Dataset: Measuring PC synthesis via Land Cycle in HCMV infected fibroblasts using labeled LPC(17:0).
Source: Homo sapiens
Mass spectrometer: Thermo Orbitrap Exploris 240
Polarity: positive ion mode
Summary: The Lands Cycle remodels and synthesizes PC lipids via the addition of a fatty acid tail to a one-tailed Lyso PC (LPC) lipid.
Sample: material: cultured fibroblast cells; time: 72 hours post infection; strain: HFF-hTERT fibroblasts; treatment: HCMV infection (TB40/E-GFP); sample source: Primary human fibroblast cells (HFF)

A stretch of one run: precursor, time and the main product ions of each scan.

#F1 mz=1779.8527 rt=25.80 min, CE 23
202.0889 (999), 285.3491 (530), 361.4352 (528), 402.4114 (564), 501.8398 (608), 902.5347 (631), 1084.3168 (593), 1668.6416 (708)

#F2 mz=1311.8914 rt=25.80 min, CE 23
138.0843 (659), 191.9157 (601), 202.0888 (999), 255.7419 (561), 553.6603 (629), 641.3873 (728), 987.9673 (664), 1048.3207 (733)

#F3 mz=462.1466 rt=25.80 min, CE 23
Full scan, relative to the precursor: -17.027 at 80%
62.9594 (999), 108.8932 (822), 119.0762 (798), 160.9411 (954), 177.9030 (833), 228.9369 (964), 301.0511 (963)

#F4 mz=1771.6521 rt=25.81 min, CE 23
202.0888 (999), 656.8741 (590), 758.4647 (688), 1588.0408 (710)

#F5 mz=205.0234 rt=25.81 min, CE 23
46.9003 (77), 87.1053 (94), 88.9782 (103), 176.9914 (89), 205.0233 (999)

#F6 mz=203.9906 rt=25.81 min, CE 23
87.9816 (144), 203.9905 (999)

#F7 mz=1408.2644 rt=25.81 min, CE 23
152.0957 (476), 194.9605 (538), 202.0888 (999), 306.1006 (472), 334.0663 (542), 347.2782 (532), 511.0782 (545), 1102.6664 (511)

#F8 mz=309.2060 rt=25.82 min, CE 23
109.0086 (961), 129.9910 (959), 181.8702 (899), 205.0221 (901), 241.9624 (999)

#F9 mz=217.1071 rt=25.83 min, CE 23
67.1761 (174), 71.6019 (160), 109.2878 (190), 123.7708 (171), 126.2102 (167), 138.3851 (186), 155.0704 (281), 163.3811 (171), 163.6720 (174), 217.1067 (999)

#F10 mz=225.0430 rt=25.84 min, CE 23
70.0177 (301), 95.8964 (383), 225.0429 (999)

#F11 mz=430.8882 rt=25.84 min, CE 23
89.8784 (617), 170.1392 (586), 335.2012 (608), 361.0282 (999)

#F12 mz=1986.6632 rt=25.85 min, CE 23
155.4368 (717), 184.0988 (715), 658.4339 (829), 992.2034 (823), 1232.5383 (790), 1845.5336 (999), 1903.8981 (927)

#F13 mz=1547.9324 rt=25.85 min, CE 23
159.0868 (748), 159.8097 (759), 175.0965 (826), 175.4057 (803), 184.2414 (766), 224.8883 (792), 232.0760 (985), 239.5105 (742), 330.8414 (830), 336.1433 (834), 369.6461 (721), 445.9290 (931), 710.5441 (999), 788.5561 (799), 1281.0447 (811), 1422.7729 (971)

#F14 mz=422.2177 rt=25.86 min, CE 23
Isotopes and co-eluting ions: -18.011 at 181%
50.9242 (941), 54.9800 (999), 56.9505 (869), 73.9711 (962), 104.1416 (951), 159.8182 (891), 173.0476 (892), 299.8906 (971)

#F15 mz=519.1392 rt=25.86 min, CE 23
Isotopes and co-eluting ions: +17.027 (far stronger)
57.4939 (189), 62.2721 (183), 63.6497 (194), 68.8410 (173), 87.6621 (188), 98.0727 (196), 117.8337 (201), 148.4311 (229), 170.2434 (195), 203.0854 (999), 299.0612 (453)

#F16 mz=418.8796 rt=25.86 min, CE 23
150.1210 (817), 269.9308 (861), 285.0429 (871), 379.2596 (999)

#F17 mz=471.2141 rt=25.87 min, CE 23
52.9075 (208), 81.0499 (282), 106.9310 (204), 142.8131 (246), 155.1480 (217), 168.0849 (248), 381.0683 (234), 471.2125 (999)

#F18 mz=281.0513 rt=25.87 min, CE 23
72.0635 (554), 202.0656 (938), 227.2001 (592), 246.3023 (636), 281.0526 (999)

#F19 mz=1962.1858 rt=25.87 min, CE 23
202.9921 (676), 225.1170 (775), 259.6216 (899), 484.0208 (817), 555.9598 (749), 659.6458 (852), 788.8149 (848), 1143.2559 (999), 1681.5551 (776)

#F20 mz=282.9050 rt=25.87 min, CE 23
73.7230 (841), 77.5834 (922), 81.6221 (976), 128.2606 (984), 158.8101 (928), 199.6419 (803), 200.4217 (999), 201.2653 (889), 228.5150 (967)

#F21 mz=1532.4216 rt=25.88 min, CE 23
162.7411 (799), 402.8819 (948), 992.2368 (888), 1004.2254 (962), 1052.0013 (900), 1181.9111 (999)

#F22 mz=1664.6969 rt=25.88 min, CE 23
157.6694 (869), 215.1780 (798), 279.5496 (999), 494.0975 (846), 959.3215 (840), 1177.3618 (872)

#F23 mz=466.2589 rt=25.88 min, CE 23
66.2291 (970), 67.3719 (847), 73.1330 (887), 75.5556 (821), 98.9658 (889), 106.3946 (961), 107.2256 (948), 107.7018 (782), 123.0117 (970), 147.7854 (871), 150.1762 (999), 292.6160 (903)

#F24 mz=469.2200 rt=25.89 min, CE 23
56.0835 (277), 78.9126 (386), 104.0044 (288), 240.1459 (308), 352.6796 (264), 354.8810 (279), 356.7677 (366), 387.2757 (288), 469.2202 (999)

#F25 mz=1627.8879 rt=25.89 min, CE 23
181.2899 (679), 202.0888 (999), 203.0706 (550), 296.3963 (672), 430.3225 (639), 1145.0784 (668), 1195.4409 (673)

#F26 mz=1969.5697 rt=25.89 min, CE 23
172.5824 (898), 232.1417 (896), 361.6626 (754), 427.0358 (851), 463.5842 (835), 744.5682 (885), 745.9721 (808), 885.7109 (999), 1085.0503 (857), 1164.4041 (872), 1792.0369 (890)

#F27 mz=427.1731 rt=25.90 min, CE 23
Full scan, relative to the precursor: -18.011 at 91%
92.2184 (166), 137.2679 (190), 347.5226 (206), 401.2170 (228), 427.1730 (999)

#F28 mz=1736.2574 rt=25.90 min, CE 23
191.3411 (929), 223.2889 (908), 224.0257 (838), 224.2372 (872), 271.4667 (937), 304.6503 (899), 354.5626 (853), 454.5617 (771), 1323.9646 (999)

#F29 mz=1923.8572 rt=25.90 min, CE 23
163.4709 (591), 202.0889 (999), 213.8333 (552), 240.9569 (500), 388.5336 (526), 464.8669 (616), 500.9543 (517), 974.3727 (611), 990.5157 (575), 1127.4086 (645), 1386.2717 (677), 1758.2590 (635)

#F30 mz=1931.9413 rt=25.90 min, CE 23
184.6298 (735), 225.0072 (685), 281.0752 (999), 380.0320 (739), 397.4552 (786), 668.0650 (706), 698.1714 (710), 723.6321 (757), 956.3879 (757), 1097.6179 (843), 1491.1104 (699)

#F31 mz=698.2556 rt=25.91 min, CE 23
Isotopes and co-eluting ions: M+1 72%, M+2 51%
111.8941 (214), 112.0948 (218), 145.9737 (255), 195.9352 (226), 202.0657 (465), 271.9805 (260), 295.1034 (999), 299.0626 (317), 342.3311 (260), 369.1221 (407), 441.4307 (261), 509.1365 (246), 544.1822 (230)

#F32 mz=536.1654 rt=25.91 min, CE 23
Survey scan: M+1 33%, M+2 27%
59.0451 (285), 60.0346 (292), 180.1436 (267), 196.8767 (268), 239.0938 (340), 281.0518 (322), 299.0623 (999), 415.0368 (560), 503.1086 (548)

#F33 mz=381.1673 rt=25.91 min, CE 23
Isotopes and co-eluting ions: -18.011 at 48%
54.6649 (56), 75.8773 (64), 86.6003 (55), 91.1650 (58), 95.7060 (59), 106.6521 (61), 112.3986 (63), 140.6542 (61), 141.4534 (63), 148.5867 (58), 160.4459 (57), 322.8524 (67), 381.1673 (999)

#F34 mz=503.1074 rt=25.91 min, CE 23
75.0719 (289), 75.0761 (235), 89.1111 (222), 167.0556 (481), 174.7905 (247), 202.0657 (551), 281.0517 (249), 282.1526 (243), 299.0619 (999), 415.0385 (410)

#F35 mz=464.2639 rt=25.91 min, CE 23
116.1055 (754), 196.7686 (743), 241.8767 (857), 353.7449 (999)

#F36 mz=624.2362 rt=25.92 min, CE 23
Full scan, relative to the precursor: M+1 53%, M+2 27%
100.0387 (465), 202.0656 (999), 295.1041 (665), 492.7050 (630), 560.0750 (570), 600.5478 (522)

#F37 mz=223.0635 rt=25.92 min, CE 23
65.9025 (157), 170.9446 (142), 187.9763 (145), 223.0640 (999)

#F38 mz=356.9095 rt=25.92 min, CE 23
65.8999 (820), 184.9795 (834), 208.8370 (985), 253.1201 (960), 293.1143 (999), 314.3728 (979)

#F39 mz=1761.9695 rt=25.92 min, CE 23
199.0757 (718), 256.7365 (728), 330.2246 (819), 373.2861 (879), 679.5042 (831), 702.8512 (866), 708.3176 (710), 734.1014 (751), 782.1713 (728), 797.7007 (810), 966.1244 (848), 1151.0802 (796), 1183.6819 (994), 1598.3296 (999), 1749.3702 (776)

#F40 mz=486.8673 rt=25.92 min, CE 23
57.9925 (884), 62.8960 (999), 135.1459 (863), 147.1341 (901), 295.1065 (978), 340.8116 (769)
